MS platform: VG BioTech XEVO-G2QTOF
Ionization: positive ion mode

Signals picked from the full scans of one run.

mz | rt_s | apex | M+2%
505.179 | 379 | 2.1e2 | -
600.294 | 379 | 1.7e2 | -
329.252 | 379 | 1.2e2 | -
225.148 | 379 | 1.4e2 | -
308.092 | 379 | 1.2e2 | -
112.520 | 379 | 1.5e2 | -
549.220 | 379 | 3.3e2 | -
567.223 | 379 | 1.9e2 | -
90.509 | 379 | 1.8e2 | -
184.982 | 380 | 2.3e2 | -
139.984 | 380 | 1.9e2 | -
171.136 | 380 | 1.3e2 | -
569.232 | 380 | 1.2e2 | -
535.241 | 380 | 2.4e2 | -
277.219 | 380 | 1.4e2 | -
153.126 | 381 | 3.5e2 | -
155.108 | 381 | 1.4e2 | -
128.952 | 382 | 2.2e2 | -
149.928 | 382 | 1.8e2 | -
453.258 | 382 | 3.1e2 | -
130.965 | 382 | 2.1e2 | -
142.122 | 382 | 1.9e2 | -
171.146 | 382 | 1.6e2 | -
186.952 | 382 | 1.2e2 | -
613.300 | 382 | 2.7e2 | -
534.340 | 382 | 2.0e2 | -
205.139 | 382 | 1.8e2 | -
147.932 | 382 | 1.3e2 | -
293.215 | 382 | 1.2e2 | -
184.986 | 382 | 3.5e2 | -
231.049 | 382 | 1.3e2 | -
139.989 | 383 | 1.4e2 | -
205.145 | 383 | 1.2e2 | -
186.955 | 383 | 2.2e2 | -
267.177 | 383 | 2.0e2 | -
243.095 | 383 | 1.2e2 | -
90.505 | 383 | 2.5e2 | -
532.339 | 383 | 2.1e2 | -
163.040 | 383 | 1.9e2 | -
452.260 | 383 | 1.4e2 | -
153.124 | 384 | 2.6e2 | -
111.519 | 384 | 2.3e2 | -
197.156 | 384 | 1.5e2 | -
142.120 | 384 | 1.5e2 | -
110.019 | 384 | 3.7e2 | -
171.994 | 384 | 1.5e2 | -
415.221 | 384 | 1.5e2 | -
433.239 | 384 | 3.4e2 | -
532.334 | 384 | 3.0e2 | -
169.121 | 384 | 1.6e2 | -
283.168 | 384 | 3.8e2 | -
533.215 | 384 | 2.6e2 | -
525.229 | 384 | 1.6e2 | -
90.507 | 384 | 1.2e2 | -
112.516 | 385 | 2.0e2 | -
182.961 | 385 | 1.2e2 | -
532.323 | 385 | 4.0e2 | -
130.052 | 385 | 2.1e2 | -
417.238 | 385 | 1.9e2 | -
533.226 | 385 | 2.4e2 | -
90.503 | 385 | 1.8e2 | -
102.033 | 385 | 1.4e2 | -
183.140 | 385 | 1.2e2 | -
435.256 | 386 | 1.3e2 | -
284.171 | 386 | 1.2e2 | -
469.267 | 386 | 2.4e2 | -
169.979 | 386 | 2.4e2 | -
533.206 | 386 | 1.3e2 | -
148.061 | 386 | 1.7e2 | -
169.082 | 387 | 2.8e2 | -
516.195 | 387 | 1.7e2 | -
423.280 | 387 | 1.6e2 | -
533.219 | 387 | 2.4e2 | -
153.129 | 387 | 2.2e2 | -
169.089 | 387 | 1.8e2 | -
184.986 | 388 | 3.1e2 | -
90.505 | 388 | 2.3e2 | -
135.117 | 388 | 1.3e2 | -
142.125 | 388 | 2.8e2 | -
184.980 | 388 | 2.1e2 | -
188.953 | 388 | 1.6e2 | -
185.154 | 388 | 1.4e2 | -
163.040 | 388 | 1.8e2 | -
169.980 | 388 | 1.6e2 | -
147.930 | 388 | 1.3e2 | -
184.992 | 389 | 1.3e2 | -
308.093 | 389 | 1.3e2 | -
439.274 | 389 | 1.4e2 | -
113.017 | 389 | 2.3e2 | -
425.300 | 390 | 1.4e2 | -
267.172 | 390 | 3.0e2 | -
190.958 | 390 | 1.5e2 | -
517.233 | 390 | 1.3e2 | -
534.339 | 392 | 2.5e2 | -
293.185 | 392 | 1.7e2 | -
158.000 | 392 | 1.4e2 | -
527.234 | 392 | 1.3e2 | -
125.095 | 392 | 2.0e2 | -
535.231 | 392 | 1.9e2 | -
311.199 | 392 | 1.2e2 | -
